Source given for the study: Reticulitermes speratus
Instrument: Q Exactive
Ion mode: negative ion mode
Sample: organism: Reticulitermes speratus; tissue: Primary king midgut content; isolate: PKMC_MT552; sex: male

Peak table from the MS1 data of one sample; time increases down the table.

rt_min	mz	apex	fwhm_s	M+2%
8.43	338.8407	2.7e4	11	-
8.43	420.8210	2.6e4	11	-
8.43	248.8872	2.2e4	10	-
8.43	391.8175	2.1e4	23	-
8.43	470.8374	2.0e4	25	-
8.43	501.8580	2.0e4	77	-
8.43	256.9207	1.9e4	41	-
8.43	542.8207	1.9e4	24	-
8.43	312.8551	1.8e4	60	-
8.43	264.8726	1.6e4	8	-
8.43	526.7734	1.6e4	20	-
8.43	342.1176	1.5e4	18	-
8.43	238.9966	1.5e4	86	-
8.47	532.8083	2.4e4	12	-
8.47	333.8825	1.8e4	12	-
8.47	490.8245	1.6e4	17	-
8.47	357.0613	1.6e4	18	-
8.47	343.0454	1.5e4	15	-
8.50	535.8061	1.9e4	20	-
8.54	286.9825	1.6e4	21	-
8.54	295.0433	1.5e4	18	-
8.58	338.8743	2.6e4	84	-
8.58	348.9281	2.6e4	69	-
8.58	275.9061	2.5e4	157	-
8.58	296.9478	2.1e4	36	-
8.61	296.9977	2.5e4	12	-
8.61	504.8028	2.4e4	44	-
8.61	439.8882	2.1e4	17	-
8.61	341.0323	2.1e4	21	-
8.64	444.8882	3.1e4	75	-
8.64	378.8449	2.7e4	40	-
8.64	316.8748	2.1e4	10	-
8.64	354.0612	2.1e4	82	-
8.64	284.9500	1.7e4	24	-
8.64	418.9115	1.7e4	24	-
8.64	472.8131	1.6e4	14	-
8.67	321.2106	1.9e4	7	-
8.67	463.8170	1.9e4	23	-
8.67	405.8485	1.8e4	36	-
8.67	387.8933	1.7e4	16	-
8.67	480.9904	1.6e4	27	-
8.67	267.8482	1.5e4	18	-
8.70	286.9699	2.2e4	18	-
8.70	522.7763	2.2e4	50	-
8.70	402.9384	1.7e4	12	-
8.73	537.7474	3.1e4	55	-
8.73	529.8021	2.9e4	32	-
8.73	502.7607	2.2e4	65	-
8.73	262.8585	2.1e4	19	-
8.73	532.8086	1.9e4	19	-
8.73	324.8355	1.5e4	32	-
8.73	264.8818	1.4e4	14	-
8.77	552.7762	3.1e4	14	-
8.77	440.8407	1.8e4	13	-
8.77	487.8097	1.8e4	48	-
8.77	289.9368	1.5e4	21	-
8.81	459.8370	2.6e4	59	-
8.81	586.8183	1.9e4	29	-
8.81	421.8404	1.7e4	15	-
8.84	660.7089	2.1e4	33	-
8.87	453.8578	2.2e4	93	-
8.87	534.7835	1.9e4	13	-
8.87	274.8903	1.6e4	36	-
8.87	342.8994	1.6e4	17	-
8.91	517.8324	2.8e4	65	-
8.91	317.8801	2.3e4	56	-
8.91	526.7728	1.8e4	13	-
8.91	427.8574	1.7e4	42	-
8.95	313.9683	1.6e4	15	-
8.95	381.8593	1.5e4	14	-
8.99	323.1899	3.5e4	8	-
8.99	507.7995	3.2e4	95	-
8.99	440.8878	3.2e4	23	-
8.99	330.8992	2.0e4	85	-
8.99	325.8623	2.0e4	40	-
8.99	437.8482	1.9e4	30	-
8.99	324.9236	1.7e4	20	-
9.03	348.8910	2.4e4	44	-
9.03	525.7700	2.1e4	16	-
9.03	379.8661	1.9e4	12	-
9.03	277.1447	1.9e4	76	-
9.06	232.9313	2.9e4	32	-
9.06	396.8906	2.7e4	20	-
9.06	231.8710	2.6e4	10	-
9.06	300.9622	2.6e4	165	-
9.06	307.9373	2.5e4	119	-
9.06	488.8780	2.4e4	30	-
9.06	379.9360	2.1e4	48	-
9.06	402.8516	1.8e4	61	-
9.06	313.2385	1.7e4	17	-
9.06	351.8676	1.5e4	42	-
9.08	262.9118	2.5e4	103	-
9.08	419.9850	2.3e4	42	-
9.08	568.7715	2.0e4	21	-
9.08	337.9523	1.5e4	27	-
9.11	289.9370	1.9e4	49	-
9.15	447.8645	1.9e4	33	-
9.15	485.8397	1.8e4	23	-
9.18	491.8238	2.9e4	63	-
9.18	439.8882	2.8e4	26	-
9.18	253.9186	2.8e4	102	-
9.18	260.9321	2.4e4	199	-
9.18	476.8303	2.2e4	19	-
9.18	396.9095	2.0e4	42	-
9.20	456.8853	4.0e4	31	-
9.20	441.2525	3.1e4	7	-
9.20	384.8865	2.4e4	48	-
9.20	475.8089	2.0e4	16	-
9.20	511.7925	2.0e4	12	-
9.24	416.8464	3.4e4	156	-
9.24	342.8355	2.3e4	63	-
9.24	316.8747	1.9e4	33	-
9.27	379.1375	2.6e4	56	-
9.27	430.8850	2.5e4	28	-
9.27	338.8744	1.9e4	12	-
9.27	276.9953	1.7e4	29	-
9.27	313.0179	1.6e4	15	-
9.30	272.8833	2.9e4	10	-
9.30	522.7758	2.8e4	33	-
9.30	321.8721	2.7e4	35	-
9.30	511.8167	2.3e4	42	-
9.30	448.8514	2.0e4	31	-
9.30	337.9165	1.8e4	40	-
9.30	686.7521	1.7e4	14	-
9.30	380.8994	1.6e4	19	-
9.30	395.8408	1.5e4	12	-
9.34	374.8463	2.3e4	45	-
9.34	591.7618	1.5e4	16	-
9.37	267.8482	1.7e4	18	-
9.37	463.8165	1.6e4	10	-
9.40	573.7883	2.7e4	46	-
9.40	648.9141	2.7e4	72	-
9.40	376.8907	2.2e4	45	-
9.40	376.8127	2.1e4	22	-
9.40	308.8560	2.1e4	14	-
9.40	311.8519	1.9e4	42	-
9.40	511.7922	1.6e4	30	-
9.40	421.7963	1.5e4	26	-
9.44	296.9975	2.0e4	18	-
9.44	339.8585	2.0e4	32	-
9.44	440.8409	1.8e4	31	-
9.44	467.8356	1.8e4	19	-
9.47	356.8798	2.1e4	24	-
9.47	333.8943	1.9e4	78	-
9.47	405.8487	1.9e4	38	-
9.47	408.8950	1.8e4	31	-
9.50	502.7607	3.9e4	30	-
9.50	589.7612	3.1e4	12	-
9.50	634.7365	3.1e4	18	-
9.50	316.8011	2.8e4	30	-
9.50	542.8211	2.2e4	17	-
9.50	418.9115	2.1e4	16	-
9.50	425.8356	2.0e4	18	-
9.50	386.8946	2.0e4	55	-
9.50	348.9840	1.6e4	26	-
9.54	385.8448	3.1e4	24	-
9.54	396.8721	2.6e4	92	-
9.54	321.9050	2.2e4	24	-
9.54	344.8947	1.9e4	32	-
9.54	611.7494	1.7e4	12	-
9.54	299.8245	1.6e4	16	-
9.54	318.7981	1.6e4	19	-
9.57	550.7774	3.0e4	31	-
9.57	438.8947	1.6e4	19	-
9.60	485.7898	3.1e4	30	-
9.60	519.7778	3.1e4	51	-
9.60	582.7447	3.1e4	24	-
9.60	535.8059	2.9e4	27	-
9.60	478.8501	2.3e4	83	-
9.60	338.8407	2.1e4	47	-
9.60	262.8584	2.0e4	39	-
9.60	660.7093	1.9e4	49	-
9.60	279.9054	1.9e4	25	-
9.60	422.8204	1.6e4	33	-
9.62	375.8780	2.4e4	27	-
9.62	361.8896	2.4e4	85	-
9.62	350.8675	2.2e4	65	-
9.62	344.9789	2.1e4	47	-
9.62	297.1530	2.0e4	98	-
9.62	425.8632	1.9e4	11	-
9.62	500.7833	1.7e4	35	-
9.70	508.8756	1.8e4	13	-
9.70	475.8496	1.7e4	27	-
9.70	367.9066	1.6e4	23	-
9.73	404.9180	2.5e4	95	-
9.73	387.8933	2.2e4	42	-
9.73	439.8143	2.1e4	43	-
9.73	306.9081	1.5e4	36	-
9.75	369.8604	2.2e4	66	-
9.75	298.2468	2.0e4	58	-
9.75	439.8882	1.8e4	26	-
9.75	337.8768	1.7e4	17	-
9.75	393.8933	1.5e4	16	-
9.78	530.7904	1.6e4	23	-
9.81	315.0500	2.2e4	41	-
9.81	447.8647	1.9e4	18	-
9.81	343.0452	1.9e4	55	-
9.81	396.9095	1.7e4	41	-
9.81	437.8469	1.6e4	23	-
9.81	298.9143	1.5e4	29	-
